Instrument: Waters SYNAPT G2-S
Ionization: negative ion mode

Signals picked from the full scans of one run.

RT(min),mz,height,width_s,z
6.56,254.910,4.2e2,13,-
6.56,286.969,2.7e2,5,-
6.56,280.968,1.4e2,10,-
6.58,118.966,3.9e2,27,-
6.58,308.916,3.6e2,24,-
6.58,99.926,2.1e2,15,-
6.58,558.886,2.1e2,23,-
6.58,397.858,1.7e2,19,-
6.58,200.880,1.6e2,7,-
6.59,372.900,3.1e2,16,-
6.59,324.223,2.3e2,24,-
6.59,184.951,1.5e2,9,-
6.62,400.867,3.2e2,20,-
6.62,358.935,2.9e2,30,-
6.62,232.059,2.8e2,11,-
6.62,646.855,2.7e2,23,-
6.62,286.938,2.2e2,10,-
6.62,484.881,2.1e2,26,-
6.62,249.897,2.0e2,5,-
6.64,172.958,6.9e2,37,-
6.64,194.940,2.9e2,15,-
6.64,570.888,2.5e2,16,-
6.64,280.115,1.9e2,11,-
6.64,604.869,1.7e2,7,-
6.64,496.890,1.7e2,6,-
6.66,351.250,7.3e2,21,-
6.66,322.893,3.9e2,37,-
6.66,214.914,3.7e2,21,-
6.66,300.911,3.2e2,24,-
6.66,564.870,2.1e2,9,-
6.66,447.908,1.8e2,11,-
6.66,412.861,1.8e2,7,-
6.67,596.844,3.7e2,27,-
6.67,244.887,3.6e2,14,-
6.67,502.898,3.6e2,15,-
6.67,460.864,2.8e2,5,-
6.67,134.959,2.2e2,4,-
6.67,308.891,2.1e2,5,-
6.69,376.901,3.6e2,15,-
6.69,375.064,3.5e2,10,-
6.69,390.884,2.2e2,8,-
6.69,199.098,2.0e2,6,-
6.69,487.229,1.7e2,12,-
6.71,192.928,2.8e2,26,-
6.71,195.912,2.5e2,8,-
6.72,193.083,4.9e2,9,-
6.72,262.927,3.4e2,49,-
6.72,544.823,2.1e2,7,-
6.72,291.923,2.0e2,13,-
6.72,128.035,1.7e2,14,-
6.72,252.937,1.5e2,14,-
6.74,134.866,2.5e2,25,-
6.74,476.835,2.3e2,11,-
6.74,634.797,1.9e2,13,-
6.76,255.052,4.0e2,19,-
6.76,301.060,2.9e2,6,-
6.76,648.824,2.4e2,13,-
6.76,482.855,2.4e2,19,-
6.76,216.945,2.3e2,29,-
6.76,692.833,2.0e2,9,-
6.76,320.925,1.9e2,8,-
6.78,274.063,5.3e2,12,-
6.78,460.874,3.5e2,17,-
6.78,550.841,2.9e2,9,-
6.78,193.086,2.4e2,11,-
6.78,150.939,1.9e2,12,-
6.78,324.863,1.7e2,6,-
6.80,502.903,3.5e2,42,-
6.80,379.922,3.1e2,13,-
6.80,162.956,2.4e2,19,-
6.80,754.803,2.1e2,16,-
6.80,582.848,1.7e2,8,-
6.80,129.976,1.7e2,17,-
6.80,630.882,1.4e2,9,-
6.82,246.576,2.2e2,8,-
6.84,196.024,3.0e2,20,-
6.84,308.890,2.3e2,4,-
6.86,308.098,5.7e2,24,-
6.86,157.013,4.0e2,8,-
6.86,527.181,3.9e2,28,-
6.86,322.900,3.7e2,6,-
6.86,206.898,3.3e2,15,-
6.86,281.247,2.9e2,26,-
6.86,604.872,2.5e2,16,-
6.86,508.841,2.4e2,8,-
6.86,146.939,2.4e2,36,-
6.86,344.875,2.3e2,19,-
6.87,376.907,3.4e2,15,-
6.89,201.114,7.0e2,5,-
6.89,434.909,3.4e2,21,-
6.89,358.935,2.8e2,13,-
6.89,159.104,2.6e2,11,-
6.91,392.883,4.2e2,4,-
6.91,600.225,3.7e2,22,-
6.91,352.919,3.2e2,39,-
6.91,324.223,2.9e2,18,-
6.91,724.865,2.5e2,8,-
6.92,301.128,8.1e2,11,-
6.92,444.871,3.5e2,8,-
6.92,460.869,2.5e2,22,-
6.92,484.878,1.8e2,6,-
6.94,436.876,2.5e2,30,-
6.94,488.892,2.2e2,14,-
6.94,410.857,1.8e2,7,-
6.94,385.192,1.7e2,5,-
6.96,292.986,4.9e2,18,-
6.96,528.858,3.0e2,19,-
6.99,582.879,7.8e2,21,-
6.99,256.910,3.5e2,22,-
6.99,444.889,2.8e2,12,-
7.00,398.863,4.4e2,15,-
7.00,114.989,4.0e2,18,-
7.00,602.862,2.6e2,23,-
7.00,391.207,2.3e2,17,-
7.00,376.877,1.8e2,12,-
7.00,120.938,1.6e2,9,-
7.00,524.846,1.4e2,10,-
7.02,246.074,4.3e2,11,-
7.02,602.826,3.8e2,11,-
7.02,253.064,2.1e2,6,-
7.02,468.896,1.7e2,12,-
7.04,392.884,5.6e2,11,-
7.04,254.927,2.9e2,26,-
7.04,324.897,2.6e2,23,-
7.04,419.238,2.2e2,13,-
7.04,155.947,1.6e2,10,-
7.06,89.025,5.2e2,20,-
7.06,332.879,2.9e2,39,-
7.06,250.965,2.7e2,24,-
7.06,372.900,2.5e2,20,-
7.06,400.866,2.2e2,4,-
7.06,233.923,2.0e2,9,-
7.06,536.881,1.9e2,12,-
7.06,148.957,1.8e2,11,-
7.07,289.616,7.6e2,9,-
7.07,238.077,4.7e2,10,-
7.07,196.921,2.7e2,8,-
7.09,388.911,3.2e2,42,-
7.09,686.810,3.1e2,11,-
7.09,213.016,3.0e2,15,-
7.09,194.939,1.9e2,11,-
7.09,159.893,1.8e2,9,-
7.09,692.830,1.3e2,14,-
7.11,314.907,3.4e2,39,-
7.11,326.903,3.1e2,19,-
7.11,291.089,3.1e2,7,-
7.11,268.868,1.9e2,20,-
7.12,190.929,2.8e2,15,-
7.12,251.095,2.2e2,11,-
7.14,233.966,6.6e2,5,-
7.14,223.914,6.0e2,5,-
7.14,584.237,3.9e2,8,-
7.14,434.888,3.6e2,5,-
7.14,572.852,2.0e2,16,-
7.17,178.949,3.1e2,49,-
7.17,660.860,2.8e2,50,-
7.17,358.937,2.6e2,30,-
7.17,376.085,2.3e2,11,-
7.19,281.622,4.8e2,9,-
7.20,512.852,3.9e2,14,-
7.20,243.947,3.0e2,38,-
7.20,419.238,2.5e2,15,-
7.20,173.119,2.4e2,5,-
7.20,244.886,2.4e2,23,-
7.20,241.107,2.3e2,7,-
7.20,281.250,2.1e2,15,-
7.20,358.875,1.7e2,16,-
7.20,582.841,1.6e2,14,-
7.22,328.903,3.7e2,64,-
7.22,369.226,3.0e2,5,-
7.22,602.862,2.7e2,19,-
7.22,344.875,2.7e2,33,-
7.22,400.869,2.5e2,11,-
7.22,420.906,2.4e2,12,-
7.22,487.225,2.0e2,8,-
7.22,160.923,1.7e2,18,-
7.24,265.875,7.4e2,14,-
7.24,267.873,2.6e2,13,-
7.24,196.024,2.2e2,8,-
7.24,250.963,2.1e2,7,-
7.26,240.930,4.4e2,4,-
7.26,256.910,2.4e2,8,-
7.26,444.892,1.7e2,11,-
7.27,87.009,1.7e2,8,-
7.29,235.100,5.4e2,5,-
7.29,295.609,3.3e2,18,-
7.29,360.973,3.2e2,18,-
7.29,318.951,1.9e2,15,-
7.29,336.854,1.8e2,8,-
7.31,170.945,4.7e2,14,-
7.31,434.917,4.5e2,14,-
7.31,339.867,2.5e2,25,-
7.31,596.844,2.5e2,26,-
7.31,254.926,2.4e2,18,-
7.31,196.906,2.4e2,9,-
7.32,724.870,3.3e2,22,-
7.32,376.881,2.8e2,12,-
7.35,86.977,3.3e2,86,-
7.35,136.936,3.0e2,38,-
7.35,528.857,2.4e2,18,-
7.35,226.877,2.2e2,12,-
7.35,134.960,2.1e2,10,-
7.37,514.893,7.1e2,8,-
7.37,246.073,3.7e2,10,-
7.37,258.917,3.2e2,11,-
7.37,326.903,3.1e2,13,-
7.37,225.112,3.0e2,4,-
7.37,165.043,2.7e2,12,-
7.37,373.094,2.3e2,9,-
7.37,289.886,2.2e2,22,-
7.37,156.895,2.0e2,15,-
7.37,240.871,1.8e2,16,-
7.39,160.977,3.3e2,10,-
7.39,262.926,3.1e2,12,-
7.39,527.180,2.7e2,7,-
7.39,254.913,2.6e2,9,-
7.39,228.893,2.0e2,7,-
7.40,385.189,2.3e2,8,-
7.42,222.961,4.1e2,21,-
7.42,185.118,4.0e2,11,-
7.42,162.968,2.9e2,51,-
7.42,258.085,2.3e2,15,-
7.42,314.872,1.9e2,15,-
7.42,686.813,1.8e2,10,-
7.42,344.936,1.7e2,10,-
7.44,428.301,3.4e2,8,-
7.44,379.921,2.7e2,26,-
7.46,249.964,4.8e2,38,-
7.46,268.866,2.8e2,8,-
7.46,155.948,2.6e2,18,-
7.46,536.882,2.5e2,12,-
7.46,589.897,1.8e2,24,-
7.47,392.883,2.7e2,47,-
7.47,459.192,2.5e2,34,-
7.47,233.925,1.8e2,11,-
7.49,561.260,3.4e2,7,-
7.49,190.928,3.3e2,28,-
7.49,250.963,2.4e2,9,-
7.49,195.064,2.0e2,8,-
7.51,281.247,2.5e2,14,-
7.51,447.906,1.7e2,14,-
7.54,487.226,2.6e2,14,-
7.54,428.960,2.4e2,9,-
7.54,585.234,2.1e2,10,-
7.54,602.828,1.9e2,19,-
7.54,297.117,1.7e2,12,-
7.54,161.895,1.6e2,8,-
7.54,480.851,1.3e2,12,-
7.54,416.895,1.3e2,8,-
7.55,164.928,4.9e2,26,-
7.55,466.854,2.3e2,23,-
7.55,246.920,1.7e2,11,-
7.57,181.976,3.5e2,18,-
7.57,502.903,3.3e2,10,-
7.57,265.146,2.6e2,20,-
7.57,460.868,2.1e2,9,-
7.59,563.275,4.1e2,6,-
7.59,162.894,2.9e2,42,-
7.59,392.889,1.8e2,6,-
7.60,135.971,3.3e2,26,-
7.60,238.579,2.4e2,16,-
7.60,322.613,2.2e2,18,-
7.60,167.975,2.1e2,16,-
7.60,534.877,1.8e2,9,-
7.62,397.220,5.9e2,5,-
7.62,279.127,3.0e2,9,-
7.62,254.907,2.7e2,37,-
7.62,724.864,2.0e2,16,-
7.64,508.875,3.9e2,8,-
7.64,585.233,3.2e2,10,-
7.64,272.882,3.2e2,27,-
7.64,330.916,3.1e2,9,-
7.64,534.838,2.7e2,8,-
7.64,602.861,1.9e2,11,-
7.64,148.957,1.5e2,7,-
7.66,298.945,4.7e2,10,-
7.66,318.010,3.7e2,4,-
7.66,578.866,3.4e2,30,-
7.66,166.925,2.7e2,75,-
7.66,262.927,2.6e2,10,-
7.66,546.827,2.0e2,11,-
7.66,96.961,1.6e2,7,-
7.66,604.868,1.5e2,9,-
7.66,536.883,1.3e2,6,-
7.67,586.853,4.2e2,15,-
7.67,173.082,3.4e2,24,-
7.67,592.877,3.4e2,13,-
7.67,279.163,2.3e2,8,-
7.69,232.059,3.8e2,26,-
7.69,240.930,3.1e2,40,-
7.69,330.914,3.1e2,32,-
7.69,137.025,2.8e2,31,-
7.69,282.126,2.7e2,11,-
7.69,527.181,2.1e2,14,-
7.69,166.983,1.9e2,11,-
7.72,498.288,4.3e2,11,-
7.72,311.166,2.5e2,12,-
7.72,255.122,1.8e2,12,-
7.74,426.921,5.0e2,8,-
7.74,249.998,4.6e2,7,-
7.74,239.085,4.0e2,26,-
7.74,301.166,3.3e2,7,-
7.74,323.149,3.0e2,6,-
7.74,171.102,2.6e2,8,-
7.74,487.227,2.1e2,5,-
7.74,352.858,1.9e2,8,-
7.74,579.250,1.6e2,8,-
7.74,239.903,1.5e2,9,-
7.74,272.890,1.5e2,14,-
7.75,360.974,2.3e2,9,-
7.75,160.893,2.2e2,8,-
7.75,534.870,2.0e2,12,-
7.77,431.228,5.7e2,9,-
7.77,466.888,3.2e2,18,-
7.77,192.929,2.6e2,32,-
7.77,265.876,2.5e2,16,-
7.77,512.853,2.1e2,7,-
7.79,245.067,7.1e2,26,-
7.79,450.882,5.5e2,6,-
7.79,317.951,3.4e2,39,-
7.79,394.890,2.8e2,19,-
7.79,258.918,2.7e2,5,-
7.79,388.912,2.4e2,36,-
7.79,223.099,2.4e2,8,-
7.80,179.072,5.0e2,5,-
7.80,296.616,4.6e2,43,-
7.80,239.075,2.4e2,10,-
7.80,136.936,1.9e2,8,-
7.80,96.960,1.8e2,5,-
7.82,162.893,2.9e2,18,-
7.82,222.003,2.4e2,15,-
7.82,428.899,2.3e2,18,-
7.82,160.977,2.3e2,35,-
7.84,598.212,4.2e2,11,-
7.84,682.806,1.9e2,9,-
7.86,293.594,2.9e2,10,-
7.86,314.907,2.9e2,13,-
7.86,419.246,2.4e2,9,-
7.86,453.924,2.0e2,12,-
7.86,596.844,1.8e2,16,-
7.86,250.964,1.7e2,14,-
7.86,412.864,1.6e2,9,-
7.87,178.052,5.3e2,19,-
7.87,515.118,3.3e2,9,-
7.87,490.227,2.4e2,5,-
7.87,137.025,2.0e2,15,-
7.87,724.867,1.7e2,19,-
7.90,462.266,6.3e2,45,-
7.90,195.063,2.1e2,11,-
7.92,466.853,1.6e2,10,-
7.94,199.134,4.9e2,6,-
7.94,281.248,3.6e2,9,-
7.94,214.914,3.3e2,9,-
7.94,292.987,2.9e2,29,-
7.94,589.899,2.8e2,8,-
7.94,307.193,2.5e2,12,-
7.94,286.623,2.3e2,6,-
7.94,343.154,2.3e2,18,-
7.94,494.911,2.1e2,9,-
7.95,419.240,3.4e2,3,-
7.95,160.894,2.5e2,15,-
7.95,332.844,2.3e2,12,-
7.95,300.903,2.1e2,7,-
7.95,660.858,2.0e2,10,-
7.97,313.608,5.9e2,31,-
7.97,135.972,2.9e2,31,-
7.97,303.200,2.7e2,8,-
7.97,498.283,2.3e2,9,-
7.97,396.890,2.2e2,19,-
7.97,208.074,1.9e2,14,-
7.97,468.895,1.7e2,9,-
7.99,323.223,5.0e2,7,-
7.99,297.152,1.8e2,16,-
8.00,502.901,1.9e2,10,-
8.00,184.950,1.7e2,7,-
8.00,208.897,1.2e2,9,-
8.02,465.283,5.5e2,11,-
8.02,227.128,4.6e2,9,-
8.02,253.064,4.3e2,23,-
8.02,586.860,2.9e2,12,-
8.02,602.234,1.9e2,14,-
8.02,284.931,1.8e2,9,-
8.04,96.960,3.0e2,10,-
8.04,246.886,2.8e2,19,-
8.06,254.906,4.1e2,9,-
8.06,654.842,2.8e2,14,-
8.06,376.904,2.0e2,10,-
8.06,482.294,1.9e2,16,-
8.06,527.176,1.7e2,10,-
8.08,585.233,5.3e2,23,-
8.08,546.832,5.2e2,25,-
8.08,545.263,4.4e2,10,-
8.08,578.243,3.2e2,21,-
8.08,272.888,3.2e2,16,-
8.08,196.025,3.0e2,17,-
8.08,374.905,2.9e2,17,-
8.08,240.076,2.1e2,22,-
8.10,480.277,6.6e2,17,-
8.10,211.134,5.0e2,6,-
8.10,282.122,4.2e2,14,-
